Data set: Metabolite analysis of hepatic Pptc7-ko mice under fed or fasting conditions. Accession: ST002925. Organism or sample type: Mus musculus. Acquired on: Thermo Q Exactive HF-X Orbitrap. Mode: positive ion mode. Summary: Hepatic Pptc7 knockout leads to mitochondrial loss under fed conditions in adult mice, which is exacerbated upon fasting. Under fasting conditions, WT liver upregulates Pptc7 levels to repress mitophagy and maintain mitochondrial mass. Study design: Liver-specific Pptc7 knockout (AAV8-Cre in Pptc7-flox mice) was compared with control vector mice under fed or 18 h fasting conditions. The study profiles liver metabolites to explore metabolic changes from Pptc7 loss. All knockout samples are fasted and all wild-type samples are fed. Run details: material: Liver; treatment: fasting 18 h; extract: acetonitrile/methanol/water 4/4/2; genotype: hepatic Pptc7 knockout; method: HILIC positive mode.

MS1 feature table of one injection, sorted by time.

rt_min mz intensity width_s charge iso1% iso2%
0.03 136.0616 1.2e7 28 1 6 -
0.03 114.0663 6.4e6 29 - - -
0.06 105.0426 1.5e7 29 - - -
0.06 104.9926 4.5e6 29 - - -
0.06 107.9670 3.7e6 25 - - -
0.35 124.0869 5.0e6 30 - - -
0.37 685.4345 4.3e6 28 - - -
0.45 663.4528 3.1e7 16 1 45 11
0.46 637.3044 4.0e7 2 1 37 -
0.46 654.3309 2.0e7 2 - - -
0.46 670.4666 1.9e7 2 1 44 -
0.46 653.4402 1.3e7 2 1 44 -
0.46 698.4978 6.2e6 2 - - -
0.46 675.4218 5.0e6 2 - - -
0.46 337.2729 4.5e6 2 - - -
0.46 367.1502 4.0e7 2 1 20 -
0.46 232.1184 2.6e7 3 1 12 -
0.46 216.1413 2.1e7 4 1 12 -
0.46 224.0558 7.2e6 4 - - -
0.46 248.1133 6.3e6 3 - - -
0.46 200.1642 5.2e6 3 - - -
0.46 371.1006 4.7e6 2 - - -
0.47 297.1956 2.2e7 2 - - -
0.47 392.2534 8.6e6 2 - - -
0.47 435.2168 6.7e6 2 - - -
0.47 359.0875 5.1e6 2 - - -
0.47 259.1686 3.6e6 4 - - -
0.48 421.3163 3.0e7 6 1 22 -
0.48 434.3114 1.7e7 5 1 22 -
0.48 376.7310 7.2e6 3 - - -
0.48 375.7803 5.8e6 4 1 26 -
0.48 378.0487 5.1e6 4 - - -
0.48 463.3269 4.3e6 6 - - -
0.48 264.0904 4.0e6 5 - - -
0.49 376.2589 4.2e9 3 1 23 3
0.49 393.2851 1.8e9 4 1 23 3
0.49 398.2405 5.0e8 5 1 23 3
0.49 773.4922 2.6e8 4 1 45 13
0.49 751.5103 2.2e8 3 1 46 12
0.49 768.5369 2.1e8 3 1 50 13
0.49 414.2145 1.7e8 4 - - -
0.49 789.4657 2.4e7 4 1 54 17
0.49 239.1174 1.8e7 2 1 21 -
0.49 122.0964 1.2e7 2 - - -
0.49 489.3173 7.3e6 4 1 43 -
0.49 485.2893 4.1e6 2 - - -
0.49 291.1926 4.1e6 3 - - -
0.50 338.3410 7.0e7 2 1 23 -
0.50 407.3008 2.1e7 5 - - -
0.50 354.3360 1.7e7 2 - - -
0.50 283.0564 1.5e7 2 - - -
0.50 374.3023 9.5e6 3 - - -
0.51 352.3202 5.6e7 2 1 22 -
0.51 336.3253 4.1e7 3 1 27 -
0.51 291.2159 8.7e6 2 - - -
0.51 547.5184 8.4e6 2 1 36 -
0.51 335.2935 5.5e6 2 - - -
0.51 313.1981 5.5e6 2 - - -
0.51 242.1535 2.7e8 3 1 18 1
0.51 491.4565 2.3e7 3 1 36 -
0.51 343.2767 8.4e6 2 1 16 -
0.51 617.4050 8.0e6 2 - - -
0.51 210.1273 4.9e6 2 - - -
0.52 415.2107 2.1e9 3 1 27 5
0.52 432.2372 6.2e8 3 1 27 4
0.52 119.0856 2.9e8 3 1 10 -
0.52 281.1378 1.0e8 3 1 17 -
0.52 846.4409 1.0e8 2 1 50 15
0.52 531.2733 8.9e7 2 1 35 8
0.52 397.2002 2.4e7 3 - - -
0.52 91.0546 2.3e7 3 1 8 -
0.52 556.3047 2.1e7 2 1 36 -
0.52 851.3962 2.1e7 2 1 56 18
0.52 107.0857 2.1e7 2 - - -
0.52 295.1171 1.8e7 3 1 19 -
0.52 812.4443 1.4e7 3 1 46 12
0.52 424.3624 1.3e7 2 - - -
0.52 429.3175 1.1e7 2 - - -
0.52 370.3312 1.0e7 3 1 21 -
0.52 133.0646 8.4e6 3 - - -
0.52 263.1272 8.1e6 2 - - -
0.52 452.3939 5.7e6 2 - - -
0.52 489.4407 4.9e6 2 - - -
0.52 867.3701 4.8e6 3 1 65 -
0.52 104.0623 4.4e6 3 - - -
0.52 236.1178 4.3e6 2 - - -
0.52 415.7583 4.1e6 2 - - -
0.53 437.1924 2.4e8 3 1 26 5
0.53 453.1664 1.3e8 3 1 26 7
0.53 212.0194 1.1e8 3 1 10 8
0.53 135.0803 9.9e7 3 1 10 -
0.53 459.2365 2.1e7 2 - - -
0.53 130.0650 2.1e7 2 - - -
0.53 476.2631 2.0e7 2 1 29 -
0.53 258.2059 1.6e7 2 1 14 -
0.53 350.3047 1.2e7 4 1 31 48
0.53 118.0652 1.1e7 3 - - -
0.53 132.0807 1.1e7 3 - - -
0.53 105.0701 1.0e7 3 - - -
0.53 176.1067 7.4e6 3 - - -
0.53 481.2189 7.2e6 2 - - -
0.53 345.2197 6.9e6 2 - - -
0.53 446.2523 6.5e6 3 - - -
0.53 548.2998 6.2e6 3 1 40 -
0.53 372.3465 6.1e6 2 - - -
0.53 460.2681 5.8e6 4 1 26 -
0.53 473.2632 5.7e6 3 1 34 -
0.53 413.1950 5.2e6 3 - - -
0.53 117.0699 5.2e6 3 - - -
0.53 106.0653 4.6e6 3 - - -
0.53 366.2997 4.6e6 5 - - -
0.53 147.0649 3.7e6 3 - - -
0.53 129.0545 3.6e6 3 - - -
0.54 207.1587 1.0e8 2 1 12 -
0.54 224.1852 3.4e7 2 - - -
0.54 229.1407 2.7e7 2 - - -
0.54 387.1794 2.4e7 2 1 23 -
0.54 250.1772 1.8e7 3 - - -
0.54 468.3888 1.6e7 2 1 28 -
0.54 151.0963 1.1e7 2 - - -
0.54 404.2059 9.6e6 2 - - -
0.54 473.3442 7.4e6 2 - - -
0.54 496.4199 4.9e6 2 - - -
0.54 133.0857 4.6e6 2 - - -
0.54 245.1146 4.1e6 2 - - -
0.55 228.1954 2.9e8 3 1 14 1
0.55 214.1797 2.1e7 4 1 13 -
0.55 211.1689 1.7e7 3 - - -
0.55 256.2265 1.7e7 3 1 15 -
0.55 193.1584 1.5e7 3 1 15 -
0.55 389.2501 1.4e7 2 - - -
0.55 175.1478 1.2e7 3 1 12 -
0.55 387.1924 1.0e7 2 - - -
0.55 408.3052 6.2e6 6 - - -
0.55 392.3124 6.1e6 4 - - -
0.55 229.1796 4.0e6 3 - - -
0.56 309.2265 2.1e7 2 - - -
0.56 251.1850 1.7e7 2 - - -
0.56 255.2062 1.5e7 2 - - -
0.56 384.2948 1.5e7 2 - - -
0.56 512.4150 1.5e7 2 - - -
0.56 95.0859 1.1e7 3 1 9 -
0.56 273.1666 9.7e6 2 - - -
0.56 367.2684 8.8e6 2 - - -
0.56 334.3096 8.7e6 3 1 24 -
0.56 386.3256 7.2e6 3 - - -
0.56 109.1014 7.2e6 4 - - -
0.56 238.2160 6.7e6 3 - - -
0.56 242.2108 4.3e6 3 - - -
0.56 299.2687 4.0e6 2 - - -
0.57 437.3729 7.0e7 2 1 27 -
0.57 311.2685 1.7e7 2 - - -
0.57 244.2266 1.5e7 2 1 14 -
0.57 230.2110 1.2e7 2 - - -
0.57 465.4040 8.9e6 2 - - -
0.57 124.0869 6.6e6 2 - - -
0.57 556.4410 6.4e6 2 1 31 -
0.57 216.1954 1.8e8 2 1 13 -
0.57 226.1797 7.0e7 2 1 14 -
0.57 244.1903 5.2e7 2 1 13 -
0.57 198.1849 3.8e7 2 1 11 -
0.57 114.0915 1.9e7 2 - - -
0.57 506.2741 1.6e7 2 1 27 -
0.57 627.5335 1.5e7 4 1 47 11
0.57 181.1583 1.4e7 2 1 14 -
0.57 257.2218 1.3e7 2 1 15 -
0.57 212.1641 1.3e7 2 - - -
0.57 227.2113 1.1e7 2 - - -
0.57 163.1478 1.1e7 3 - - -
0.57 489.2473 1.1e7 2 1 28 -
0.57 459.3547 9.8e6 6 1 25 -
0.57 270.2170 8.8e6 2 - - -
0.57 423.3571 8.7e6 2 - - -
0.57 199.1689 8.3e6 2 - - -
0.57 292.1933 8.0e6 2 - - -
0.57 511.2294 6.9e6 4 1 26 -
0.57 240.1953 6.9e6 2 - - -
0.57 381.3104 6.2e6 3 - - -
0.57 392.1914 5.5e6 2 - - -
0.57 210.1849 5.0e6 4 - - -
0.57 409.3415 4.8e6 2 - - -
0.57 453.3679 4.7e6 2 - - -
0.57 232.1902 4.5e6 2 - - -
0.57 306.2055 4.1e6 2 - - -
0.57 600.4672 4.0e6 2 - - -
0.57 272.2213 3.6e6 2 - - -
0.57 254.2109 3.6e6 3 - - -
0.58 331.2042 1.2e8 2 1 17 4
0.58 764.5209 2.2e7 6 1 47 27
0.58 246.1517 2.0e7 3 - - -
0.58 272.2578 1.3e7 3 - - -
0.58 464.2821 9.9e6 2 1 30 -
0.58 533.3246 8.2e6 3 - - -
0.58 768.5525 8.0e6 6 - - -
0.58 496.2703 6.9e6 2 1 27 -
0.58 462.2661 6.7e6 4 - - -
0.58 498.2877 6.2e6 3 1 30 -
0.58 740.5209 6.0e6 6 1 49 -
0.58 792.5514 5.6e6 5 1 46 20
0.58 514.2824 5.4e6 2 - - -
